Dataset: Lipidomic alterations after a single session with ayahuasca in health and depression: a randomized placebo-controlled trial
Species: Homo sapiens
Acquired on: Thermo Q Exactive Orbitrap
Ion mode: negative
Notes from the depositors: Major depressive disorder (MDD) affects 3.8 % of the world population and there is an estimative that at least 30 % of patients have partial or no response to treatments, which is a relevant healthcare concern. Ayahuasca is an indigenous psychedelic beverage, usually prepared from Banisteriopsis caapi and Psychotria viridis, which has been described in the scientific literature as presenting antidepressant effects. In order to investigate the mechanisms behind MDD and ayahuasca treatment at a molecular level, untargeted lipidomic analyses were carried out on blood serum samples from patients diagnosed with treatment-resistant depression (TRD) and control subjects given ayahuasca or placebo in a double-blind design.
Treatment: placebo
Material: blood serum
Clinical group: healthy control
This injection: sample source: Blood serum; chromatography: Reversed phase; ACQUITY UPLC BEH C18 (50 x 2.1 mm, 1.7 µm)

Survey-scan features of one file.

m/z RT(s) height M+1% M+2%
155.1078 51 8.9e4 - -
146.0459 51 3.6e5 - -
147.9630 51 1.3e5 - -
415.8870 51 9.7e4 - -
274.1047 51 9.4e4 - -
218.9634 51 8.1e4 - -
141.0616 52 2.2e5 - -
103.0402 52 2.1e5 - -
173.1182 52 1.8e5 - -
188.0177 52 1.1e5 - -
181.0095 52 1.1e5 - -
397.9304 52 1.0e5 - -
185.0439 52 8.7e4 - -
116.9346 52 7.8e4 - -
311.1402 53 2.4e5 - -
474.8540 53 2.2e5 - -
148.9701 53 1.6e5 - -
188.8975 53 8.9e4 - -
230.0282 53 8.8e4 - -
311.2229 53 8.4e4 - -
201.0381 54 4.0e5 - -
242.1762 54 3.5e5 - -
209.9691 54 3.4e5 - -
309.1708 54 2.1e5 - -
148.9799 54 1.6e5 - -
340.9669 54 1.4e5 - -
197.9632 54 1.2e5 - -
253.0305 54 1.1e5 - -
141.0113 54 4.8e5 - -
262.9896 54 3.1e5 - -
215.1288 54 2.6e5 - -
291.0077 54 1.6e5 - -
163.0766 54 1.2e5 - -
263.0125 54 9.7e4 - -
449.0978 54 9.2e4 - -
247.0136 54 8.5e4 - -
151.0261 55 3.5e5 - -
195.1390 55 3.1e5 - -
498.9305 55 1.7e5 - -
351.1341 55 1.5e5 - -
447.1344 55 1.5e5 - -
165.0920 55 1.5e5 - -
469.0292 55 1.3e5 - -
178.0955 55 1.3e5 - -
457.1821 55 1.2e5 - -
440.9493 55 1.0e5 - -
215.1652 55 1.0e5 - -
148.9911 55 1.0e5 - -
341.1089 55 9.8e4 - -
463.0126 55 9.1e4 - -
221.1547 56 4.1e5 - -
449.1503 56 2.8e5 - -
358.9456 56 2.3e5 - -
220.1466 56 1.9e5 - -
215.0419 56 1.1e5 - -
345.2282 56 1.0e5 - -
448.3065 56 1.0e5 - -
401.1299 56 1.0e5 - -
356.1713 56 8.4e4 - -
283.1915 56 8.0e4 - -
473.2392 57 2.3e5 - -
478.9339 57 2.0e5 - -
227.1654 57 1.4e5 - -
225.1114 57 1.3e5 - -
187.1340 57 1.2e5 - -
281.0363 57 1.1e5 - -
141.0920 57 9.6e4 - -
400.1459 57 8.2e4 - -
131.0350 57 4.8e5 - -
243.0622 57 3.6e5 - -
321.0802 57 3.0e5 - -
149.0454 57 2.9e5 - -
279.0389 57 2.9e5 - -
225.0619 57 2.0e5 - -
496.8900 57 1.6e5 - -
125.9002 57 1.5e5 - -
234.9759 57 1.3e5 - -
114.9363 57 1.3e5 - -
298.9898 57 1.2e5 - -
141.0259 57 9.6e4 - -
221.0122 57 9.4e4 - -
141.0123 58 3.7e5 - -
163.0612 58 2.8e5 - -
306.0580 58 2.0e5 - -
316.9243 58 1.4e5 - -
201.0348 58 1.2e5 - -
261.0592 58 1.2e5 - -
125.0244 58 1.2e5 - -
654.8081 58 1.0e5 - -
220.9960 58 9.9e4 - -
249.1496 58 8.8e4 - -
275.9714 58 7.8e4 - -
327.0005 58 7.7e4 - -
817.5792 58 7.6e4 - -
414.8871 59 4.0e5 - -
274.9718 59 3.8e5 - -
195.0875 59 3.0e5 - -
277.1809 59 3.0e5 - -
392.9056 59 2.8e5 - -
597.2553 59 2.5e5 25 -
224.0233 59 2.2e5 - -
140.9718 59 2.2e5 - -
396.8764 59 1.3e5 - -
534.8205 59 1.3e5 - -
435.8610 59 1.1e5 - -
333.1554 59 1.0e5 - -
727.3178 59 8.4e4 - -
135.0314 60 3.0e5 - -
666.0602 60 2.3e5 52 -
418.9672 60 2.1e5 - -
467.1920 60 4.3e5 38 -
169.1234 60 1.8e5 - -
125.9000 60 1.3e5 - -
244.0671 60 1.2e5 - -
563.2704 60 8.8e4 - -
208.9850 60 8.1e4 - -
241.1083 61 2.3e5 - -
433.2082 61 2.0e5 - -
407.1711 61 2.0e5 - -
219.0455 61 1.4e5 - -
317.1605 61 1.4e5 - -
343.1398 61 1.3e5 - -
509.2389 61 1.3e5 - -
361.1867 61 9.2e4 - -
136.0166 62 3.4e5 - -
517.2054 62 2.9e5 - -
301.1447 62 2.0e5 - -
309.1740 62 1.9e5 - -
115.9208 62 1.8e5 - -
306.0266 62 1.8e5 - -
283.1189 62 1.3e5 - -
229.0449 62 1.3e5 - -
500.9161 62 1.2e5 - -
371.1706 62 1.1e5 - -
373.0105 62 1.1e5 - -
122.0329 62 8.7e4 - -
442.2652 62 7.7e4 - -
357.1556 63 2.8e5 - -
262.0697 63 1.9e5 - -
415.1976 63 9.8e4 - -
118.0412 63 9.8e4 - -
459.1433 63 9.4e4 - -
494.8280 63 8.9e4 - -
313.1297 63 8.7e4 - -
389.1818 63 8.7e4 - -
594.7868 63 8.6e4 - -
305.1606 63 8.1e4 - -
343.1760 63 7.9e4 - -
470.2794 63 7.9e4 - -
300.9122 63 7.6e4 - -
135.0452 63 4.1e5 - -
333.1113 63 2.9e5 21 32
257.0520 63 9.4e4 - -
388.0297 63 9.0e4 - -
345.0155 63 8.6e4 - -
365.2689 63 8.0e4 - -
283.1552 63 7.8e4 - -
514.3244 64 3.4e5 28 -
487.3059 64 2.4e5 - -
241.1809 64 1.0e5 - -
415.8870 64 1.0e5 - -
319.0340 64 8.4e4 - -
263.0126 64 8.1e4 - -
165.0557 64 7.8e4 - -
436.8582 64 7.7e4 - -
112.0517 65 4.9e5 - -
146.0248 65 4.2e5 - -
144.0454 65 2.3e5 - -
375.8940 65 2.0e5 - -
353.2002 65 1.6e5 - -
254.9066 65 1.0e5 - -
259.1552 65 8.5e4 - -
287.0446 65 8.2e4 - -
131.0615 65 8.1e4 - -
452.0722 65 7.6e4 - -
480.1876 66 4.7e5 32 -
463.1977 66 2.6e5 - -
393.1715 66 1.5e5 - -
421.2241 66 1.3e5 - -
140.9129 66 1.0e5 - -
146.9716 66 8.8e4 - -
424.1976 66 8.5e4 - -
375.1663 66 8.0e4 - -
236.9923 66 7.9e4 - -
139.0231 66 7.9e4 - -
345.1920 66 7.7e4 - -
237.1496 66 7.7e4 - -
285.0859 66 3.1e5 - -
165.0408 66 1.9e5 - -
275.0263 66 1.8e5 - -
183.1390 66 1.3e5 - -
396.1461 66 1.2e5 - -
176.9494 66 8.9e4 - -
229.1443 66 8.1e4 - -
293.9456 66 7.9e4 - -
327.1450 66 7.7e4 - -
149.0607 67 1.8e5 - -
467.3119 67 1.3e5 - -
141.0616 68 1.9e5 - -
237.9497 68 1.3e5 - -
158.0611 68 1.2e5 - -
188.0460 68 8.9e4 - -
391.2862 68 8.7e4 - -
172.1061 68 7.8e4 - -
246.0747 68 2.5e5 - -
491.2289 68 1.7e5 - -
215.0650 68 9.1e4 - -
198.0747 69 3.4e5 - -
816.5761 69 1.2e5 - -
875.3840 69 1.0e5 - -
128.0717 69 9.0e4 - -
249.0491 69 8.8e4 - -
147.0450 69 8.0e4 - -
150.0018 70 4.2e5 - -
519.2234 70 3.4e5 31 -
170.0434 70 3.0e5 - -
269.2123 70 2.3e5 - -
271.2282 70 1.4e5 - -
456.1431 70 1.0e5 - -
196.0590 71 3.5e5 - -
144.0277 71 1.7e5 - -
128.0354 71 1.4e5 - -
429.1242 71 8.4e4 - -
141.0113 71 3.8e5 - -
127.0513 71 2.4e5 - -
352.9490 71 1.2e5 - -
348.8757 71 1.1e5 - -
838.3657 71 9.7e4 - -
295.2279 71 9.4e4 - -
214.9685 71 8.4e4 - -
410.1618 72 1.9e5 - -
197.1548 72 1.5e5 - -
131.0826 72 9.6e4 - -
309.0680 72 9.0e4 - -
285.2073 72 7.6e4 - -
227.0649 73 4.2e5 - -
835.3918 73 2.7e5 51 -
203.0203 73 2.2e5 - -
474.9082 73 8.3e4 - -
357.9747 73 7.8e4 - -
407.1871 74 2.0e5 - -
140.9730 74 1.9e5 - -
125.9002 74 1.5e5 - -
189.0129 74 1.5e5 - -
205.0175 74 9.5e4 - -
174.0884 74 8.5e4 - -
156.0278 74 1.0e5 - -
477.2493 75 3.0e5 25 -
1151.5567 75 1.1e5 39 -
148.9701 76 2.5e5 - -
659.3222 76 1.4e5 - -
695.2996 77 4.2e5 37 36
118.0510 77 1.5e5 - -
186.0384 77 1.0e5 - -
146.9733 77 9.3e4 - -
203.0284 77 1.6e5 - -
653.3019 77 9.8e4 - -
434.8614 78 3.7e5 - -
307.9931 78 1.9e5 - -
276.9686 78 7.7e4 - -
755.0725 79 3.5e5 41 -
278.0006 79 2.9e5 - -
337.2054 79 1.2e5 - -
356.9763 79 1.1e5 - -
200.0541 79 8.1e4 - -
519.2600 79 7.9e4 - -
355.9778 80 4.0e5 - -
736.1383 80 1.9e5 50 -
146.9719 80 1.1e5 - -
223.1703 80 1.0e5 - -
144.0277 81 1.7e5 - -
223.0283 82 1.2e5 - -
211.1705 82 7.9e4 - -
172.9501 83 8.0e4 - -
424.1774 83 1.2e5 - -
223.1339 83 9.5e4 - -
761.3547 84 2.1e5 54 -
162.9399 84 1.1e5 - -
421.2032 84 9.6e4 - -
561.1518 84 8.3e4 - -
434.8864 84 8.1e4 - -
320.9970 85 3.2e5 - -
330.9017 85 1.9e5 - -
142.9751 85 1.4e5 - -
352.9382 85 1.2e5 - -
230.0281 85 1.1e5 - -
408.8791 85 1.1e5 - -
764.3287 85 9.1e4 61 -
131.0614 85 8.1e4 - -
625.1640 85 2.2e5 26 -
270.9351 85 1.8e5 - -
141.0113 86 3.8e5 - -
238.9940 86 1.7e5 - -
146.9598 86 1.1e5 - -
494.9079 86 9.2e4 - -
172.9501 86 8.0e4 - -
533.2756 87 4.3e5 32 -
689.1769 87 3.8e5 24 -
412.9050 87 1.7e5 - -
374.9199 87 8.9e4 - -
125.9001 88 1.3e5 - -
354.2650 88 1.9e5 - -
430.8608 89 1.3e5 - -
146.9718 89 1.1e5 - -
1077.5218 89 9.9e4 80 -
172.9656 89 8.4e4 - -
311.9016 90 2.8e5 - -
753.1892 90 2.7e5 24 -
141.0627 90 1.3e5 - -
180.0878 91 1.0e5 - -
817.2017 92 1.7e5 - -
987.0920 92 1.3e5 72 -
125.9001 92 1.1e5 - -
499.1715 93 3.7e5 31 -
385.1782 94 1.2e5 - -
467.1027 94 8.3e4 - -
263.1654 94 7.6e4 - -
225.1860 94 4.2e5 17 -
355.1675 94 1.5e5 - -
205.1598 94 7.9e4 - -
339.2902 94 7.6e4 - -
234.1027 95 2.6e5 - -
467.3742 98 9.4e4 - -
393.9045 99 1.4e5 - -
146.9597 100 1.2e5 - -
689.1766 100 7.9e4 - -
147.9630 100 1.4e5 - -
373.8976 101 1.3e5 - -
312.8988 102 2.2e5 - -
220.1191 102 1.2e5 - -
457.2357 102 1.1e5 - -
172.9659 102 8.5e4 - -
146.9608 103 1.2e5 - -
289.9086 103 7.9e4 - -
753.1892 104 1.5e5 - -
546.2591 104 1.2e5 - -
125.0432 104 1.2e5 - -
385.9705 104 1.1e5 - -
125.9000 104 9.0e4 - -
452.8723 104 7.6e4 - -
130.9922 105 1.1e5 - -
142.9098 105 8.0e4 - -
315.9272 105 3.1e5 - -
293.8912 105 2.8e5 - -
346.8786 105 2.4e5 - -
371.8682 105 1.3e5 - -
469.8853 105 1.2e5 - -
572.8052 105 9.8e4 - -
494.8281 105 8.5e4 - -
236.9531 105 8.4e4 - -
188.8975 106 1.5e5 - -
256.9195 106 8.9e4 - -
172.9501 106 8.8e4 - -
292.9460 107 4.8e5 - -
366.8859 107 1.7e5 - -
209.9690 108 3.8e5 - -
469.2840 108 2.4e5 - -
433.9552 108 1.2e5 - -
445.3322 108 1.0e5 - -
334.8966 108 1.8e5 - -
467.3122 108 1.6e5 - -
376.8914 108 1.2e5 - -
512.8385 108 1.1e5 - -
156.9515 108 8.8e4 - -
332.8839 109 1.2e5 - -
372.8656 109 1.1e5 - -
365.8886 109 9.5e4 - -
270.8986 109 8.5e4 - -
433.2357 109 8.0e4 - -
442.8666 109 7.9e4 - -
817.2022 110 1.8e5 - -
233.9784 111 1.3e5 - -
556.8566 111 1.3e5 - -
197.9633 112 2.5e5 - -
140.9978 112 1.4e5 - -
230.0282 112 1.1e5 - -
881.2134 113 1.6e5 - -
125.9002 113 1.5e5 - -
240.9455 113 1.4e5 - -
578.8928 114 1.5e5 - -
327.0006 114 1.2e5 - -
176.9837 114 1.1e5 - -
523.0013 114 5.0e5 - -
282.9482 114 4.5e5 - -
656.9966 114 4.4e5 - -
879.0453 114 4.2e5 - -
307.9974 114 3.6e5 - -
582.9193 114 3.5e5 - -
739.0000 114 3.4e5 - -
608.9909 114 3.4e5 - -
276.9918 114 3.1e5 - -
417.2126 114 2.8e5 - -
768.9605 114 2.4e5 - -
446.9817 114 2.3e5 - -
241.1082 114 2.0e5 - -
446.9544 114 2.0e5 - -
528.9574 114 1.8e5 - -
359.1713 114 1.8e5 - -
141.2331 114 1.7e5 - -
660.8410 114 1.4e5 - -
